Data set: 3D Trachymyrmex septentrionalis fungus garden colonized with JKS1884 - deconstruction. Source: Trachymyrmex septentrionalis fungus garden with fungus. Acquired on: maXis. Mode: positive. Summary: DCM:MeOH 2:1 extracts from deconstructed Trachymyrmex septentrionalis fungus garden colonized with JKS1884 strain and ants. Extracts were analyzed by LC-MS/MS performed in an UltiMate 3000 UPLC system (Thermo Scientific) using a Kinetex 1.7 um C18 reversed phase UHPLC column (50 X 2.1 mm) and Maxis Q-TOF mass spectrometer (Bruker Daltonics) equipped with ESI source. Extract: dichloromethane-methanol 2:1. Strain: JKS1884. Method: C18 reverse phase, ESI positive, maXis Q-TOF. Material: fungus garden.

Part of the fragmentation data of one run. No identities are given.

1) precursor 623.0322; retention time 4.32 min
269.9364:4 287.9485:4 289.9417:7 290.9257:4 291.9376:4 311.9465:4 329.9599:4 331.9530:13 351.9599:9 353.9553:6 373.9649:4 391.9730:4 393.9696:23 395.9650:3 413.9760:15 415.9720:13 416.9637:3 455.9864:19 457.9836:7 475.9940:25 477.9892:39 478.9908:4 540.0054:100 541.0081:11 558.0153:33 559.0205:4 623.0328:94

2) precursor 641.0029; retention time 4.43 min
125.9960:8 138.9903:6 157.1058:5 209.9677:5 214.0168:5 240.1778:6 256.1429:5 274.0324:5 306.8969:5 339.1929:5 357.0828:6 364.0862:5 391.2642:5 411.2371:6 416.9520:5 455.1967:5 475.9806:5 477.9986:7 517.9922:9 538.0291:8 540.0052:9 562.0119:5 581.1151:5 602.0243:100 603.0239:13 607.6376:5 617.9613:6 641.0098:22

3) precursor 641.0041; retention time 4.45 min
117.9971:6 142.9478:4 143.0813:5 229.0828:6 234.1030:4 263.1259:4 268.0929:6 296.0917:11 297.0868:8 309.0018:5 329.0093:5 359.2259:5 369.2042:4 381.1738:5 410.1824:5 437.9879:4 477.9895:4 496.9373:7 553.6995:5 565.1429:6 602.0219:100 603.0322:12 608.2073:5 619.9866:6 622.0283:7

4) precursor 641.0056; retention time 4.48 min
100.0869:4 177.0587:4 231.0728:5 252.1553:4 268.0997:15 296.0918:23 297.0963:18 307.1662:5 314.1210:6 331.9470:6 346.2049:5 359.2316:4 367.1571:4 381.1715:4 410.1893:6 472.6696:4 521.0408:6 528.9677:5 529.5715:5 536.3908:5 539.9977:4 561.9955:4 582.0083:7 602.0253:100 603.0261:14 622.0294:7 637.9761:6 641.0007:13

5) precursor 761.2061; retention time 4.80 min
150.0518:7 163.0394:11 167.0686:7 169.0294:6 175.0749:6 178.0629:100 179.0674:17 180.0726:8 199.1122:6 203.0681:11 205.0589:21 217.1206:16 221.0670:5 231.0153:81 233.0137:15 248.0548:8 251.0662:56 262.0901:7 263.1031:29 264.1043:7 281.1355:6 341.1123:9 353.1151:10 379.0943:7 397.1050:7 531.1965:18 668.2632:15 669.2662:8

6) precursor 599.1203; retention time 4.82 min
138.1330:5 205.0151:5 229.0447:7 231.0458:5 256.1309:5 258.0517:33 299.9816:6 300.0631:70 301.0709:17 316.1663:5 321.1466:5 321.8027:5 327.0108:5 331.2168:5 337.0645:5 337.2082:10 344.1285:5 401.0939:5 513.0758:6 514.0962:7 515.0826:11 516.0976:5 540.0836:7 556.0975:5 557.1080:41 558.1186:16 559.1106:5 599.1198:100

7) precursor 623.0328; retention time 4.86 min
269.9375:5 287.9473:6 289.9443:6 290.9297:4 291.9374:5 311.9457:5 329.9579:4 331.9549:15 333.9475:3 349.9640:3 351.9602:9 352.9431:4 353.9562:6 373.9638:4 393.9691:24 395.9695:5 413.9755:15 415.9716:16 455.9881:23 457.9804:8 475.9927:25 477.9891:38 478.9895:4 540.0057:100 541.0087:10 558.0159:33 559.0227:4 623.0312:95

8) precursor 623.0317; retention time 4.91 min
125.9916:4 269.9356:4 287.9463:4 289.9434:8 290.9273:4 291.9389:4 329.9566:4 331.9533:14 333.9472:4 351.9598:8 353.9556:5 373.9646:4 393.9699:23 395.9651:5 413.9752:14 415.9717:16 455.9870:22 457.9831:8 475.9932:26 477.9885:36 478.9888:5 540.0064:100 541.0070:14 558.0172:35 559.0190:4 623.0322:89

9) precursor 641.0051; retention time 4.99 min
153.0550:9 191.0674:11 248.9409:8 265.1533:9 327.2284:8 348.2790:7 582.0204:19 602.0194:100 603.0225:16

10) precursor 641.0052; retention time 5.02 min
137.0614:5 145.1034:7 149.1255:6 195.1117:5 204.1149:5 204.9635:7 235.1270:6 244.0378:5 279.9789:7 319.9965:5 393.8874:5 457.0567:5 518.0031:8 519.0450:6 540.0165:6 582.0314:7 601.9621:7 602.0213:100 603.0331:12 635.9709:5 639.2888:5 641.0032:11

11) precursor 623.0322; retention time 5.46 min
274.9363:3 289.9432:6 290.9254:4 291.9386:4 331.9533:13 333.9465:4 351.9601:9 353.9571:5 373.9641:5 393.9698:20 395.9673:3 413.9756:14 415.9739:13 455.9877:21 457.9829:5 475.9931:22 477.9882:38 478.9881:5 540.0061:100 541.0098:11 558.0170:31 559.0157:4 623.0323:94

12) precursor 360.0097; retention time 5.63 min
107.0489:8 112.0666:7 125.0980:4 141.0630:8 147.0713:4 148.0768:14 153.0371:55 160.0768:9 176.0729:4 187.0541:15 188.0692:14 189.0775:9 193.0396:5 201.0728:7 215.0576:4 217.0329:4 217.0985:100 218.0330:4 218.1041:58 219.1089:4 234.0652:5 245.0921:95 246.0986:37 247.1073:4 262.0591:6 286.1561:5 293.0937:16 337.2219:5

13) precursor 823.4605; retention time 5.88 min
95.0901:5 102.0571:7 126.1040:5 151.1116:5 185.0963:4 197.1299:8 198.1290:5 219.1577:5 257.0784:4 257.1150:17 259.1220:5 266.1463:7 271.1287:94 272.1383:9 284.1640:21 285.1647:5 300.0872:5 328.1907:4 342.2084:14 352.1844:5 356.1740:10 369.2129:19 370.1986:100 371.2007:14 384.2090:10 441.2202:4 455.2505:65 456.2554:14

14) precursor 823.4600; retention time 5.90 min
128.0691:11 142.0871:9 217.1241:6 227.1110:4 257.1134:65 258.1202:14 266.1534:6 268.1739:6 270.1478:39 271.1373:12 272.1318:11 283.1775:8 284.1563:21 339.2072:5 341.2191:8 342.2020:19 356.2058:5 369.1757:11 369.2114:41 370.1461:11 370.1973:100 371.1966:29 436.2240:5 454.2664:13 455.1690:5 455.2494:37 456.2504:22 529.2839:5

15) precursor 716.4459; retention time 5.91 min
102.0553:7 201.1603:18 211.1432:8 215.1762:9 257.1134:100 258.1153:9 271.1272:12 284.1608:23 310.2173:6 324.2278:35 325.2298:10 342.2013:8 356.1813:35 357.1839:6 369.2127:56 370.1972:65 371.2004:18 381.2808:6 384.2107:5 395.2634:5 409.2802:48 410.2830:16 441.2339:24 442.2363:6 455.2504:46 456.2498:14 469.2610:4 692.4377:11

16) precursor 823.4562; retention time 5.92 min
128.0718:4 257.1129:88 258.1153:14 270.1433:6 271.1273:4 283.1781:3 284.1587:13 342.2032:17 343.2010:3 369.2147:24 370.1957:100 371.1981:16 372.2021:5 454.2608:4 455.2490:48 456.2508:12

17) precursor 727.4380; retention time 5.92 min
128.0681:4 201.1597:43 202.1647:5 211.1404:5 215.1734:10 257.1118:75 258.1141:10 270.1465:15 271.1372:5 284.1588:7 324.2259:12 328.1804:5 342.2010:16 356.1792:11 369.2132:22 370.1966:100 371.1992:11 383.2236:8 384.2176:5 409.2768:6 441.2332:7 455.2495:76 456.2517:14 457.2531:6 468.2825:6 469.2816:7 631.4109:53 632.4218:18

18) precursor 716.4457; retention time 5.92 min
102.0573:5 128.0711:8 183.1487:6 201.1591:27 211.1426:9 215.1755:7 257.1131:100 258.1174:12 266.1490:6 284.1598:22 285.1647:5 310.2115:5 324.2287:33 325.2305:8 341.2174:6 342.2018:15 356.1815:11 369.2131:58 370.1973:93 371.1998:16 395.2652:5 409.2802:51 410.2820:17 441.2371:7 455.2503:66 456.2520:17 692.4336:10 693.4392:5

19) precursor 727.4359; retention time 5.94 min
128.0711:7 132.1043:5 201.1601:43 256.1240:10 257.1131:67 258.1191:13 270.1465:12 271.1276:5 328.1873:5 333.1987:5 341.2246:4 342.1976:17 369.2124:27 370.1978:100 371.2015:13 383.2268:13 384.2172:15 409.2748:10 410.2783:8 441.2407:4 454.2639:5 455.2487:67 456.2519:23 457.2502:4 468.2758:6 469.2797:11 631.4142:39 632.4177:19

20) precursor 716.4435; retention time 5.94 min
128.0716:11 183.1480:8 201.1617:18 211.1410:13 257.1132:100 258.1276:5 266.1449:5 271.1290:9 284.1597:28 310.2163:4 324.2281:34 325.2262:5 342.2018:16 356.1811:7 369.2135:63 370.1978:75 371.2018:16 372.1975:5 384.2072:5 395.2650:7 409.2794:46 410.2820:15 441.2364:7 455.2512:51 456.2544:12 469.2569:6 579.3676:4 692.4455:14

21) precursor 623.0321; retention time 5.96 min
211.1430:7 269.9377:5 274.9293:4 287.9476:5 289.9442:7 290.9282:5 292.9219:4 324.2268:7 329.9570:5 331.9532:13 333.9519:4 351.9601:10 353.9543:5 373.9642:4 393.9702:22 395.9662:5 413.9767:18 415.9722:12 455.9876:21 457.9847:6 475.9925:22 477.9895:39 478.9882:5 540.0056:100 541.0090:9 558.0164:32 559.0190:4 623.0323:81

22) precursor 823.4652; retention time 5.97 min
100.0782:3 125.0954:4 128.0704:8 184.0664:3 215.1398:3 256.1284:100 257.1136:10 266.1540:6 271.1153:5 284.1588:12 323.2191:4 327.2010:8 341.2148:9 369.1684:12 369.2132:84 370.2154:32 371.1912:3 371.2191:7 441.2328:3 454.2665:30 455.2676:12 456.2612:6 474.2196:4 485.2896:5 498.2617:5 615.0844:3 707.0797:4 770.3441:3

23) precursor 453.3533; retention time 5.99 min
106.0551:5 119.0848:8 122.0676:6 157.1101:5 159.1216:7 173.0153:9 175.1490:10 176.1475:6 193.1601:8 201.1600:8 202.1137:5 238.1655:5 256.1234:8 257.1082:7 257.1365:7 269.9370:5 270.1397:9 282.2788:14 283.2795:7 309.1470:6 313.2719:26 338.3631:5 354.0847:5 391.3372:5 407.3239:5 451.1822:7 451.2331:21 453.3552:100

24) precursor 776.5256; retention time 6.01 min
184.0728:1 409.2724:1 461.2996:1 631.4159:2 632.4135:1 758.5117:1 776.5258:100

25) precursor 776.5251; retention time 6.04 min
160.0928:5 177.1307:5 184.0767:10 221.1179:7 244.0359:6 249.1485:10 308.2061:5 319.2201:11 335.1664:8 357.0490:5 433.2172:5 438.1707:5 479.2735:5 483.3468:6 489.1854:6 519.5037:5 530.2271:6 619.3624:6 692.4111:5 723.3040:5 743.4222:5 752.9083:5 756.4272:11 756.9208:5 774.5053:6 776.5229:100

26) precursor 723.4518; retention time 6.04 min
142.0863:12 185.0926:5 201.1599:27 211.1431:12 215.1764:8 257.1140:12 266.1484:5 271.1286:100 272.1320:14 284.1606:21 285.1627:5 324.2268:40 325.2288:8 328.1874:5 356.2155:11 369.2129:65 370.1986:26 371.2045:6 384.2129:79 385.2162:15 409.2797:59 410.2840:12 455.2494:19 456.2527:5 469.2643:63 470.2691:20 692.4322:12 693.4410:6

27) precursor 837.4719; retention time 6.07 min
102.0577:3 142.0881:20 243.1317:4 257.1126:6 258.1280:3 266.1498:4 270.1437:9 271.1283:100 272.1329:15 284.1601:11 285.1665:4 296.1945:5 298.1777:4 328.1875:6 355.1936:3 356.2217:16 357.2191:6 369.2129:20 370.1944:7 383.2274:8 384.2117:61 385.2202:15 454.2509:4 455.2548:5 468.2863:3 469.2630:49 470.2675:18 471.2698:4

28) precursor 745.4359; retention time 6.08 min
153.0053:6 161.0889:6 201.1611:9 215.1758:19 257.1106:6 259.1503:6 270.1443:26 271.1404:7 272.1168:7 279.1021:9 328.1645:6 341.2032:13 370.1847:8 383.2222:13 384.2402:17 468.2757:8 469.2916:7 515.3035:9 631.1157:6 645.4348:17 646.4342:12 661.4108:6 718.3473:7 733.8483:7 742.4340:34 742.9263:34 743.4390:14 745.4359:100

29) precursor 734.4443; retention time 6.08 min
201.1601:4 215.1754:30 216.1752:5 257.1137:77 258.1193:8 270.1414:13 271.1334:6 284.1584:7 324.2280:7 341.2153:4 342.2042:14 343.2072:5 369.2167:17 370.1976:100 371.2024:16 383.2276:11 384.2243:17 385.2235:5 409.2787:12 455.2488:79 456.2532:21 457.2582:5 468.2833:7 469.2700:10 631.4124:5 645.4298:43 646.4366:21 647.4351:4

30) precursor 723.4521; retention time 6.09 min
102.0581:5 128.0710:8 183.1468:4 211.1427:16 215.1748:25 216.1776:4 257.1127:92 258.1167:12 266.1486:4 271.1284:11 284.1599:24 324.2271:37 325.2303:6 341.2167:5 342.2032:11 369.2130:50 370.1965:100 371.1993:18 384.2130:9 409.2820:58 410.2796:13 455.2496:64 456.2535:17 457.2523:5 466.2635:5 469.2649:6 692.4311:12 693.4338:6

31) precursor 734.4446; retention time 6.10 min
128.0723:14 201.1584:7 211.1457:8 212.1447:8 215.1353:7 215.1740:47 216.1841:13 243.1324:12 257.1138:100 258.1150:23 270.1495:20 271.1314:23 284.1623:13 324.2305:23 342.1997:11 369.2133:19 370.1952:97 371.1964:22 383.2253:21 384.2231:9 409.2775:8 455.2475:66 456.2526:17 457.2525:10 469.2747:18 470.2680:8 645.4291:56 646.4362:27

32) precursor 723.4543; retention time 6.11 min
102.0555:7 128.0693:7 183.1490:9 211.1438:10 215.1765:26 257.1136:99 258.1167:15 266.1544:6 271.1298:13 284.1608:26 324.2283:27 325.2348:7 328.1867:6 341.2144:5 342.2018:11 369.2114:45 370.1971:100 371.2000:17 372.2076:7 384.2118:11 409.2772:51 410.2800:15 455.2492:80 456.2524:14 466.2687:5 469.2672:7 579.3502:7 692.4348:14

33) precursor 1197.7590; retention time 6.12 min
120.0808:1 136.0747:2 183.1449:2 185.1654:1 198.0912:2 226.1223:1 233.1229:2 240.0952:3 242.1120:1 242.1475:2 257.1199:3 282.1803:1 299.1714:2 324.2265:2 368.1603:2 368.2299:1 370.2054:2 445.2115:1 455.2451:2 471.2985:1 481.2153:1 487.2321:1 497.2992:1 498.2870:1 549.2958:2 846.4337:1 866.4880:1 1197.7615:100

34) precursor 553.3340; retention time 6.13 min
101.0751:12 102.0553:13 120.0803:3 128.0718:10 134.0454:3 142.0858:8 199.0194:3 200.1446:6 215.1449:6 228.1295:5 242.2595:3 243.1351:8 256.1298:5 257.1123:100 258.1126:14 259.1183:4 270.1439:41 271.1444:7 273.1171:4 342.2038:10 369.1868:4 369.2135:4 370.2010:35 371.2068:5 413.2613:3 470.2590:3 534.3685:3

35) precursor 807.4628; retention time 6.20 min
102.0574:7 128.0708:7 169.0992:5 207.1014:7 257.1133:100 258.1166:9 268.1665:14 270.1430:5 342.2000:15 343.2034:4 353.2199:9 354.2174:4 369.2145:8 370.1968:70 371.2010:19 455.2476:35 456.2564:15

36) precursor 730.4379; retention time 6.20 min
102.0562:4 142.0861:12 183.1476:4 211.1437:10 215.1751:27 216.1805:6 271.1278:100 272.1325:11 284.1600:19 285.1657:5 324.2269:32 341.2206:4 356.2175:17 369.2112:48 370.2148:10 383.2297:4 384.2125:90 385.2160:19 386.2162:4 409.2796:58 410.2854:20 455.2517:4 469.2644:64 470.2696:17 579.3497:5 623.4546:4 692.4352:14 693.4343:5

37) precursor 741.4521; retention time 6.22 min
142.0874:9 199.1463:5 215.1755:53 216.1768:8 243.1361:6 257.1112:11 271.1294:81 272.1304:15 284.1626:4 324.2287:8 328.1949:4 356.2245:10 369.2121:10 370.2039:8 371.1952:3 383.2332:5 384.2127:100 385.2167:23 386.2101:4 409.2839:3 410.2888:4 455.2457:7 469.2664:91 470.2671:31 471.2723:5 645.4309:69 646.4350:20 647.4434:5

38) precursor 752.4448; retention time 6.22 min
184.0706:6 215.1757:17 216.1847:6 270.1471:10 271.1331:11 317.1092:5 368.2556:5 370.1977:6 371.7368:5 373.1848:6 383.2238:6 409.2829:6 463.2443:10 467.3226:5 469.2658:7 592.8418:5 607.3942:7 617.3717:12 629.3592:6 638.4371:6 645.4321:7 661.3927:5 662.4166:6 675.3433:5 749.4354:14 749.9315:19 750.4427:12 752.4474:100

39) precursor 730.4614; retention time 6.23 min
142.0870:9 211.1440:15 215.1749:35 257.1138:13 271.1283:100 272.1310:18 284.1588:27 298.1776:5 324.2266:34 325.2296:12 328.1830:6 341.2195:5 356.2188:14 369.2136:58 370.2055:12 381.2895:5 383.2302:6 384.2129:91 385.2132:18 409.2793:61 410.2853:16 455.2465:10 469.2652:66 470.2684:21 471.2724:5 579.3512:5 623.4507:5 692.4312:10

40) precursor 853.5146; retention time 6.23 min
211.1445:5 232.1668:6 256.1298:23 296.1964:28 355.1974:45 356.2008:12 357.2098:6 381.2493:39 382.2530:10 440.2496:84 441.2524:17 442.2617:19 509.3078:21 510.3106:6 568.3083:14 581.3666:8 594.3931:8 612.4075:100 613.4084:32 614.4130:7 653.3619:59 654.3635:18 655.3760:11 666.4206:11 724.4018:23 725.4020:9 809.4510:31 810.4562:14

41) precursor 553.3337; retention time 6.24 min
101.0721:13 128.0732:13 214.1544:3 228.1365:4 242.1456:3 256.1297:100 257.1307:12 271.1252:3 341.2168:5 369.2121:20 370.2101:7

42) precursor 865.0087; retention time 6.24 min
184.0762:7 211.1432:8 214.1588:8 215.1395:8 232.1670:8 256.1285:20 296.1949:21 355.1966:46 381.2501:8 403.2245:6 440.2474:68 441.2548:10 442.2481:7 454.2569:7 531.2884:6 568.3066:15 612.4089:8 626.4199:9 634.3898:100 635.3889:45 636.3923:6 653.3585:42 654.3691:12 655.3630:6 724.4016:13 725.4081:7 809.4635:22 810.4653:10

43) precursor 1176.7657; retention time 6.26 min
256.1299:5 271.1288:7 298.2096:3 324.2293:4 369.2120:11 384.2126:24 385.2130:4 409.2795:20 410.2814:7 468.2807:22 469.2814:4 483.2797:51 484.2841:13 553.3340:41 554.3371:17 555.3375:3 567.3484:3 568.3332:100 569.3358:27 570.3405:5 976.6052:7 977.6082:5

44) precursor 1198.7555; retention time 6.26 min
102.0487:2 106.0717:2 121.0903:2 183.1479:5 211.1496:3 242.1477:5 252.1292:2 294.1802:3 299.1747:2 327.1360:2 368.1569:3 370.2205:3 385.1838:2 438.2311:3 471.2534:3 487.2316:2 509.3203:2 523.2265:2 632.4073:2 693.3365:2 726.3574:2 730.3350:2 857.4498:2 928.6343:2 1014.0424:2 1116.7075:3 1195.7394:2 1198.7506:100

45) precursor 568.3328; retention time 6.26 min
102.0570:8 110.1064:3 114.0926:10 142.0858:36 143.0920:7 198.1311:3 215.1376:6 243.1360:10 271.1288:100 272.1344:10 273.1368:4 285.1474:3 356.2199:5 357.2134:4 366.1824:3 384.2139:23 385.2093:4 483.2772:7 565.6523:4

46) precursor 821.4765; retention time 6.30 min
142.0862:8 169.0990:8 243.1323:3 268.1654:18 269.1687:4 271.1288:100 272.1330:14 353.2168:12 356.2169:12 384.2121:63 385.2160:18 469.2663:37 470.2684:9

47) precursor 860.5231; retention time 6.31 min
232.1661:6 256.1304:25 296.1962:21 355.1965:53 356.1991:9 357.2095:6 381.2482:35 382.2514:7 440.2499:100 441.2526:22 442.2615:20 509.3086:18 568.3080:18 581.3712:7 594.3979:7 612.4064:93 613.4133:36 614.4153:6 666.4178:11 667.3785:70 668.3793:23 669.3859:12 737.4615:6 738.4161:19 739.4244:10 822.5086:8 823.4694:23 824.4677:11

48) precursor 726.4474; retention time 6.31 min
102.0574:6 142.0872:11 201.1602:35 202.1624:5 215.1744:6 257.1095:4 268.1646:6 271.1284:80 272.1334:12 328.1844:4 340.3181:4 353.2147:19 354.2239:4 356.1833:4 356.2130:13 357.2242:6 370.1991:15 371.2068:4 384.2128:100 385.2159:10 409.2788:8 455.2475:10 469.2644:72 470.2696:22 631.4147:63 632.4160:21 645.4260:5 723.5846:4

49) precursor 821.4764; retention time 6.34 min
102.0579:12 114.0916:6 142.0860:22 169.0984:19 184.0765:19 233.0715:5 242.1487:6 257.1133:14 268.1635:28 270.1441:73 271.1283:100 272.1292:13 317.2147:8 327.1971:5 339.1879:6 340.3147:8 353.2219:8 356.2035:8 370.1966:11 371.1978:7 383.2247:37 384.2143:75 385.2154:19 393.3313:8 455.2427:18 468.2763:20 469.2675:40 470.2679:10

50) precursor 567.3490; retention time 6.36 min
101.0718:19 114.0928:9 142.0878:18 159.1143:3 197.1319:3 214.1525:7 242.1499:7 270.1441:100 271.1477:18 341.2123:4 383.2274:18 384.2335:4

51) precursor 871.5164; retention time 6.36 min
228.1704:7 229.1518:8 246.1812:6 256.1287:13 296.1964:24 297.2027:5 355.1972:40 356.1996:7 381.2483:7 440.2482:56 441.2504:14 442.2619:4 454.2669:9 531.2901:8 568.3115:9 626.4289:6 627.4302:5 634.3882:14 635.4008:7 648.4054:100 649.4096:34 650.4083:9 653.3625:36 654.3651:9 724.3989:15 725.4028:6 809.4590:19 810.4574:9
